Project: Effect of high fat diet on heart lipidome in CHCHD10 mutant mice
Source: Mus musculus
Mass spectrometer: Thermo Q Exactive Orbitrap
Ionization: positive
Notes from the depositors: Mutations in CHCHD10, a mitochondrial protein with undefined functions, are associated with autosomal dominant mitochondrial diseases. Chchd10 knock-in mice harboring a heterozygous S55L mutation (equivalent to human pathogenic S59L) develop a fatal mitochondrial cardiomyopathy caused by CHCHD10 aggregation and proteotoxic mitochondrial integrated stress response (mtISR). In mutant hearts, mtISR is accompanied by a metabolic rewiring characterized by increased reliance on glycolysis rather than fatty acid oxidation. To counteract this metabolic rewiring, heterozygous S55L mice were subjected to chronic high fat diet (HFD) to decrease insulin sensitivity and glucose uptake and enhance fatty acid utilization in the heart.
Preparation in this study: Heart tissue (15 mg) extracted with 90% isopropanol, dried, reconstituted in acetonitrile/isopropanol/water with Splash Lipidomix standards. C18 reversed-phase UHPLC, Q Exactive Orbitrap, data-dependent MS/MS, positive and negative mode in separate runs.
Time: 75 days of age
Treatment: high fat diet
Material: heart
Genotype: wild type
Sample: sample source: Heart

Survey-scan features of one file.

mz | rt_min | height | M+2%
608.324 | 7.48 | 5.4e5 | -
780.557 | 7.48 | 3.6e5 | -
556.174 | 7.48 | 3.0e5 | -
625.313 | 7.48 | 2.6e5 | -
660.294 | 7.48 | 2.5e5 | -
716.307 | 7.48 | 2.2e5 | -
630.306 | 7.48 | 2.2e5 | -
1047.733 | 7.50 | 3.8e6 | 21
1069.715 | 7.50 | 2.3e6 | 22
631.330 | 7.50 | 1.5e6 | -
614.340 | 7.50 | 1.2e6 | -
666.310 | 7.50 | 6.6e5 | -
482.325 | 7.50 | 4.9e5 | -
543.343 | 7.50 | 3.6e5 | -
1154.692 | 7.50 | 3.4e5 | -
582.422 | 7.50 | 3.4e5 | -
647.303 | 7.50 | 3.2e5 | -
1085.691 | 7.50 | 3.0e5 | -
604.310 | 7.50 | 2.7e5 | -
828.603 | 7.52 | 1.9e6 | 16
374.362 | 7.52 | 1.1e6 | -
679.475 | 7.52 | 3.9e5 | -
758.562 | 7.52 | 3.9e5 | -
427.389 | 7.52 | 3.6e5 | -
687.279 | 7.52 | 3.2e5 | 30
394.352 | 7.52 | 2.8e5 | -
682.328 | 7.52 | 2.6e5 | -
646.279 | 7.54 | 2.3e5 | -
550.386 | 7.56 | 9.3e5 | 9
645.331 | 7.56 | 3.4e5 | -
478.388 | 7.56 | 2.6e5 | -
584.473 | 7.56 | 2.3e5 | -
623.349 | 7.57 | 8.8e5 | 8
809.578 | 7.59 | 3.0e5 | -
649.364 | 7.61 | 1.2e6 | 7
671.346 | 7.61 | 3.6e5 | -
784.578 | 7.64 | 2.8e6 | 11
714.536 | 7.64 | 4.2e5 | 12
300.290 | 7.68 | 5.7e5 | -
810.080 | 7.68 | 2.5e5 | -
694.465 | 7.70 | 3.8e5 | 10
442.389 | 7.72 | 5.1e5 | -
314.342 | 7.76 | 2.2e6 | 2
354.337 | 7.76 | 1.3e6 | -
740.552 | 7.78 | 4.5e6 | 10
670.511 | 7.78 | 5.1e5 | -
650.439 | 7.78 | 3.1e5 | -
399.395 | 7.78 | 3.1e5 | -
839.101 | 7.78 | 2.3e5 | -
504.306 | 7.80 | 2.9e6 | 5
526.288 | 7.80 | 1.1e6 | 5
376.319 | 7.80 | 8.5e5 | -
464.314 | 7.80 | 3.3e5 | -
341.305 | 7.80 | 3.1e5 | -
520.281 | 7.80 | 2.6e5 | -
611.266 | 7.80 | 2.3e5 | -
336.326 | 7.82 | 7.7e5 | -
392.293 | 7.82 | 2.6e5 | -
838.599 | 7.84 | 2.4e5 | -
326.305 | 7.90 | 7.3e5 | -
340.394 | 7.90 | 2.3e5 | -
626.484 | 7.92 | 5.1e5 | -
954.673 | 7.98 | 2.2e5 | 20
481.408 | 8.03 | 2.8e5 | -
867.621 | 8.05 | 2.3e5 | -
625.365 | 8.07 | 3.2e6 | 7
647.347 | 8.07 | 9.7e5 | 3
669.329 | 8.07 | 3.4e5 | -
508.377 | 8.07 | 3.1e5 | -
728.553 | 8.07 | 2.2e5 | 13
651.381 | 8.09 | 2.2e6 | 9
673.362 | 8.09 | 6.4e5 | 9
582.458 | 8.09 | 3.2e5 | -
695.345 | 8.09 | 2.6e5 | -
910.647 | 8.15 | 3.0e5 | -
684.526 | 8.23 | 3.0e5 | 9
678.471 | 8.27 | 6.0e5 | 8
538.387 | 8.27 | 6.0e5 | 6
538.431 | 8.27 | 2.5e5 | -
282.279 | 8.29 | 8.5e5 | -
510.392 | 8.32 | 7.6e5 | 6
866.620 | 8.32 | 3.1e5 | -
408.308 | 8.34 | 1.5e6 | 3
424.282 | 8.34 | 7.6e5 | 6
431.384 | 8.36 | 1.7e6 | 4
430.364 | 8.36 | 3.3e5 | -
444.331 | 8.36 | 2.9e5 | -
563.349 | 8.36 | 2.3e5 | -
930.425 | 8.38 | 3.2e6 | 21
907.349 | 8.38 | 2.9e6 | 19
986.488 | 8.38 | 1.4e6 | 20
923.323 | 8.38 | 1.1e6 | 24
929.405 | 8.38 | 4.3e5 | -
944.442 | 8.38 | 3.0e5 | -
677.396 | 8.38 | 2.9e5 | -
958.457 | 8.38 | 2.5e5 | 26
640.499 | 8.40 | 3.5e5 | -
972.472 | 8.42 | 7.7e5 | 21
790.559 | 8.42 | 5.4e5 | 15
564.447 | 8.44 | 5.2e6 | 6
386.325 | 8.48 | 2.2e6 | -
757.648 | 8.48 | 5.3e5 | 9
448.296 | 8.48 | 5.3e5 | -
822.594 | 8.48 | 3.0e5 | 12
516.284 | 8.48 | 2.4e5 | -
836.600 | 8.48 | 2.3e5 | -
466.329 | 8.50 | 2.3e6 | 5
488.311 | 8.50 | 5.5e5 | -
402.300 | 8.50 | 3.0e5 | -
510.293 | 8.50 | 2.3e5 | -
379.282 | 8.56 | 2.1e5 | -
596.473 | 8.58 | 3.1e5 | -
520.421 | 8.62 | 2.6e6 | 6
326.378 | 8.68 | 2.1e6 | 3
312.363 | 8.75 | 1.6e6 | 2
431.384 | 8.75 | 1.1e6 | 4
790.560 | 8.75 | 6.7e5 | 12
628.195 | 8.75 | 4.8e5 | 40
424.282 | 8.75 | 4.4e5 | 6
408.309 | 8.77 | 9.0e5 | 4
508.437 | 8.77 | 4.3e5 | 17
430.364 | 8.77 | 3.1e5 | -
394.217 | 8.77 | 2.2e5 | -
523.361 | 8.79 | 6.8e5 | -
518.406 | 8.79 | 4.4e5 | -
552.448 | 8.79 | 2.3e5 | -
476.395 | 8.85 | 8.9e5 | -
539.350 | 8.85 | 3.7e5 | -
459.368 | 8.85 | 3.0e5 | -
517.368 | 8.85 | 2.8e5 | -
481.351 | 8.85 | 2.3e5 | -
788.544 | 8.89 | 3.1e5 | -
549.377 | 8.93 | 2.8e5 | -
544.421 | 8.93 | 2.7e5 | -
565.366 | 8.95 | 7.8e5 | 5
543.383 | 8.95 | 4.8e5 | 6
413.320 | 8.95 | 2.8e5 | -
786.597 | 9.04 | 3.0e5 | -
334.311 | 9.10 | 1.1e6 | 3
432.369 | 9.10 | 3.2e5 | -
309.279 | 9.10 | 2.9e5 | -
552.403 | 9.17 | 6.3e5 | 7
788.544 | 9.17 | 3.8e5 | -
742.568 | 9.21 | 4.1e5 | 12
511.283 | 9.31 | 3.2e5 | -
552.310 | 9.31 | 2.8e5 | -
470.421 | 9.37 | 2.4e5 | -
698.542 | 9.39 | 6.2e5 | 10
328.321 | 9.52 | 1.1e6 | 2
569.436 | 9.52 | 6.5e5 | 9
604.473 | 9.52 | 3.3e5 | 11
625.402 | 9.52 | 2.8e5 | 12
632.505 | 9.52 | 2.5e5 | 14
368.425 | 9.54 | 9.3e5 | 3
654.516 | 9.60 | 6.9e5 | 9
342.373 | 9.60 | 2.8e5 | -
507.366 | 9.73 | 2.2e5 | -
679.412 | 9.75 | 2.3e5 | 12
653.397 | 9.79 | 3.5e5 | 9
610.490 | 9.85 | 6.8e5 | 6
533.382 | 9.85 | 2.5e5 | -
566.463 | 10.08 | 4.6e5 | 6
284.295 | 10.08 | 2.3e5 | -
310.310 | 10.15 | 1.2e6 | 2
822.564 | 10.17 | 8.6e5 | -
547.458 | 10.17 | 2.7e5 | -
631.552 | 10.17 | 2.5e5 | 10
820.548 | 10.19 | 5.8e5 | -
838.560 | 10.19 | 2.9e5 | -
538.423 | 10.21 | 2.5e5 | -
510.452 | 10.27 | 5.6e5 | 7
702.213 | 10.33 | 3.1e5 | 50
484.436 | 10.35 | 1.9e6 | 6
774.564 | 10.35 | 1.0e6 | 14
800.579 | 10.35 | 4.7e5 | 14
796.547 | 10.35 | 3.7e5 | -
522.437 | 10.35 | 3.0e5 | -
818.590 | 10.42 | 4.4e5 | 15
672.506 | 10.46 | 2.3e5 | -
494.361 | 10.48 | 2.4e5 | -
319.299 | 10.52 | 1.1e6 | 3
671.645 | 10.52 | 2.3e5 | -
772.548 | 10.58 | 5.0e5 | -
798.564 | 10.60 | 6.2e5 | -
391.284 | 10.66 | 9.5e5 | -
796.548 | 10.66 | 3.0e5 | -
816.574 | 10.66 | 2.5e5 | -
340.394 | 10.70 | 4.2e6 | 3
413.266 | 10.70 | 5.2e5 | 4
774.564 | 10.72 | 5.5e5 | -
824.577 | 10.72 | 2.2e5 | -
401.341 | 10.74 | 3.2e5 | -
326.378 | 10.83 | 2.9e5 | -
382.441 | 10.83 | 2.4e5 | -
567.381 | 10.87 | 2.8e5 | -
393.297 | 10.97 | 5.5e5 | 3
816.575 | 11.01 | 2.5e5 | -
772.549 | 11.10 | 3.1e5 | -
580.434 | 11.24 | 4.5e5 | 9
798.564 | 11.24 | 2.9e5 | -
473.318 | 11.26 | 1.6e6 | 6
574.439 | 11.26 | 5.3e5 | 8
518.376 | 11.26 | 3.1e5 | 7
560.423 | 11.28 | 2.5e5 | 7
836.544 | 11.45 | 2.3e5 | -
925.520 | 11.47 | 2.8e5 | 16
370.404 | 11.91 | 6.4e5 | 4
812.544 | 11.93 | 2.7e5 | -
856.512 | 11.95 | 7.8e5 | 19
878.494 | 11.99 | 2.4e5 | 23
850.595 | 12.08 | 3.7e5 | 18
776.232 | 12.16 | 2.7e5 | 56
774.564 | 12.16 | 2.6e5 | -
802.537 | 12.20 | 2.2e5 | 18
848.579 | 12.22 | 2.3e5 | -
793.498 | 12.28 | 3.6e5 | 15
788.543 | 12.30 | 4.0e5 | 17
337.273 | 12.32 | 4.2e5 | -
802.595 | 12.42 | 6.5e5 | -
296.294 | 12.42 | 3.5e5 | -
490.281 | 12.42 | 2.7e5 | -
361.327 | 12.44 | 9.3e5 | -
697.657 | 12.44 | 3.9e5 | -
575.489 | 12.44 | 2.9e5 | -
355.367 | 12.44 | 2.8e5 | -
360.323 | 12.47 | 2.2e6 | -
303.304 | 12.47 | 1.7e6 | -
282.279 | 12.47 | 5.2e5 | -
268.263 | 12.47 | 5.0e5 | -
659.582 | 12.47 | 2.9e5 | -
419.315 | 12.49 | 5.4e5 | -
422.293 | 12.49 | 4.8e5 | -
649.659 | 12.49 | 4.6e5 | -
312.326 | 12.49 | 3.6e5 | -
441.297 | 12.53 | 3.1e5 | -
842.589 | 12.53 | 3.0e5 | -
832.511 | 12.55 | 1.9e6 | 15
512.467 | 12.55 | 6.8e5 | -
854.493 | 12.55 | 5.9e5 | -
828.553 | 12.63 | 4.2e6 | 16
774.564 | 12.65 | 2.7e5 | -
850.535 | 12.67 | 4.2e5 | 20
612.162 | 12.69 | 2.4e5 | 45
826.595 | 12.71 | 1.1e6 | 14
800.579 | 12.71 | 5.7e5 | -
668.546 | 12.71 | 4.2e5 | 20
645.470 | 12.71 | 3.1e5 | -
900.559 | 12.73 | 4.3e5 | -
673.501 | 12.73 | 3.4e5 | 12
848.578 | 12.73 | 3.3e5 | -
905.514 | 12.73 | 3.0e5 | 14
858.527 | 12.73 | 2.5e5 | 22
623.505 | 12.75 | 2.3e5 | 12
824.579 | 12.77 | 4.9e5 | -
798.564 | 12.77 | 3.7e5 | -
552.196 | 12.77 | 2.2e5 | 38
796.548 | 12.79 | 2.2e5 | -
802.595 | 12.85 | 3.6e5 | -
822.564 | 12.87 | 2.3e5 | -
728.522 | 12.95 | 2.9e5 | 13
612.162 | 12.95 | 2.8e5 | 39
808.511 | 12.97 | 2.8e5 | -
900.551 | 13.06 | 5.6e5 | 17
869.372 | 13.08 | 1.5e6 | 17
970.492 | 13.08 | 1.2e6 | 20
891.353 | 13.08 | 1.0e6 | 19
914.430 | 13.08 | 8.9e5 | 18
886.398 | 13.08 | 5.7e5 | 21
907.327 | 13.08 | 5.6e5 | 26
956.477 | 13.08 | 5.0e5 | 21
843.513 | 13.08 | 2.3e5 | -
645.470 | 13.08 | 2.3e5 | -
838.559 | 13.10 | 2.6e5 | -
876.558 | 13.10 | 2.5e5 | -
881.513 | 13.10 | 2.2e5 | -
599.503 | 13.10 | 2.1e5 | -
312.326 | 13.18 | 1.1e6 | 2
671.486 | 13.20 | 2.7e5 | -
1169.714 | 13.20 | 2.4e5 | 26
754.537 | 13.22 | 8.5e5 | 12
826.535 | 13.22 | 3.8e5 | -
1153.720 | 13.30 | 5.3e5 | 28
1175.702 | 13.30 | 3.2e5 | 25
717.553 | 13.30 | 2.2e5 | -
800.578 | 13.32 | 3.0e5 | -
786.506 | 13.36 | 1.5e6 | 14
808.487 | 13.36 | 3.8e5 | 15
830.568 | 13.38 | 6.1e5 | 17
826.594 | 13.47 | 2.8e5 | 19
800.519 | 13.53 | 7.8e5 | -
452.518 | 13.59 | 6.1e5 | 6
812.557 | 13.63 | 2.6e5 | -
802.534 | 13.65 | 1.2e6 | -
884.540 | 13.65 | 1.1e6 | 21
608.464 | 13.65 | 8.7e5 | 16
892.523 | 13.65 | 4.7e5 | 31
961.527 | 13.65 | 4.3e5 | 27
819.512 | 13.65 | 4.1e5 | 12
814.559 | 13.65 | 4.0e5 | 18
876.549 | 13.67 | 2.2e6 | -
887.512 | 13.69 | 2.4e5 | -
920.584 | 13.73 | 2.8e5 | -
643.528 | 13.75 | 2.3e5 | -
900.558 | 13.77 | 1.8e6 | 26
905.513 | 13.77 | 1.5e6 | 21
623.502 | 13.77 | 1.4e6 | 11
883.531 | 13.77 | 7.2e5 | -
927.496 | 13.77 | 5.3e5 | 22
925.540 | 13.77 | 3.2e5 | 20
599.503 | 13.77 | 3.1e5 | -
921.483 | 13.77 | 2.5e5 | 33
788.543 | 13.79 | 2.5e5 | -
793.498 | 13.79 | 2.2e5 | -
836.520 | 13.81 | 3.6e5 | 19
880.583 | 13.83 | 2.3e6 | 19
697.524 | 13.83 | 4.4e5 | -
675.542 | 13.85 | 3.2e6 | 10
636.459 | 13.85 | 2.3e5 | -
678.506 | 13.91 | 6.1e5 | -
826.534 | 13.93 | 1.1e6 | -
926.575 | 13.93 | 3.3e5 | 18
649.519 | 13.93 | 2.3e5 | 14
842.507 | 13.93 | 2.3e5 | -
931.529 | 13.95 | 2.4e5 | -
762.505 | 14.01 | 6.4e5 | -
773.531 | 14.01 | 5.6e5 | 14
817.495 | 14.01 | 3.9e5 | -
795.513 | 14.03 | 1.0e6 | 13
790.559 | 14.03 | 8.7e5 | -
339.289 | 14.03 | 6.0e5 | -
337.273 | 14.03 | 5.1e5 | -
763.509 | 14.07 | 3.5e5 | -
705.525 | 14.09 | 3.3e5 | -
494.565 | 14.09 | 2.7e5 | -
850.592 | 14.11 | 3.7e5 | -
808.511 | 14.13 | 1.9e6 | 9
798.563 | 14.13 | 4.6e5 | -
667.429 | 14.13 | 2.5e5 | -
911.512 | 14.15 | 4.5e5 | -
624.483 | 14.15 | 3.8e5 | -
953.501 | 14.17 | 1.4e6 | -
850.540 | 14.17 | 7.9e5 | -
662.473 | 14.17 | 7.1e5 | -
972.506 | 14.17 | 6.3e5 | -
950.523 | 14.17 | 6.2e5 | -
912.512 | 14.17 | 4.5e5 | -
920.537 | 14.19 | 3.1e6 | -
723.538 | 14.19 | 1.4e6 | -
841.554 | 14.19 | 1.3e6 | -
874.604 | 14.19 | 1.0e6 | -
986.676 | 14.19 | 7.0e5 | -
849.541 | 14.23 | 1.2e6 | -
389.344 | 14.23 | 2.7e5 | -
853.051 | 14.25 | 4.1e6 | -
704.520 | 14.25 | 1.3e6 | -
884.537 | 14.25 | 7.8e5 | -
830.501 | 14.27 | 5.2e6 | 21
830.461 | 14.27 | 3.0e6 | -
914.519 | 14.27 | 1.2e6 | -
705.551 | 14.27 | 1.1e6 | -
910.507 | 14.27 | 1.1e6 | -
989.537 | 14.27 | 8.4e5 | -
834.528 | 14.29 | 2.7e6 | -
856.508 | 14.29 | 7.9e5 | -
826.592 | 14.29 | 6.3e5 | -
985.674 | 14.31 | 9.6e5 | -
835.583 | 14.31 | 8.6e5 | -
892.531 | 14.31 | 6.0e5 | -
788.556 | 14.33 | 6.1e5 | -
768.553 | 14.33 | 5.1e5 | -
860.537 | 14.35 | 2.5e6 | -
888.622 | 14.35 | 1.2e6 | -
736.491 | 14.35 | 8.9e5 | -
434.760 | 14.35 | 6.3e5 | -
758.472 | 14.36 | 3.0e5 | -
778.534 | 14.36 | 2.7e5 | -
774.564 | 14.38 | 4.3e5 | -
976.762 | 14.38 | 2.7e5 | -
859.530 | 14.40 | 4.5e6 | -
802.535 | 14.40 | 1.6e6 | -
903.494 | 14.40 | 1.3e6 | -
861.539 | 14.40 | 1.1e6 | -
898.486 | 14.40 | 5.0e5 | -
988.473 | 14.42 | 3.2e5 | -
819.511 | 14.42 | 2.9e5 | -
919.467 | 14.44 | 3.6e5 | -
876.798 | 14.44 | 2.3e5 | -
738.506 | 14.46 | 5.3e5 | -
902.815 | 14.46 | 2.9e5 | -
817.495 | 14.46 | 2.6e5 | -
812.520 | 14.48 | 3.2e6 | -
348.070 | 14.48 | 2.8e5 | -
623.502 | 14.48 | 2.7e5 | -
834.499 | 14.50 | 5.5e5 | -
802.593 | 14.50 | 4.6e5 | -
765.520 | 14.50 | 3.0e5 | -
786.498 | 14.50 | 2.7e5 | -
624.483 | 14.52 | 6.2e5 | -
652.513 | 14.52 | 3.6e5 | -
393.297 | 14.52 | 3.0e5 | -
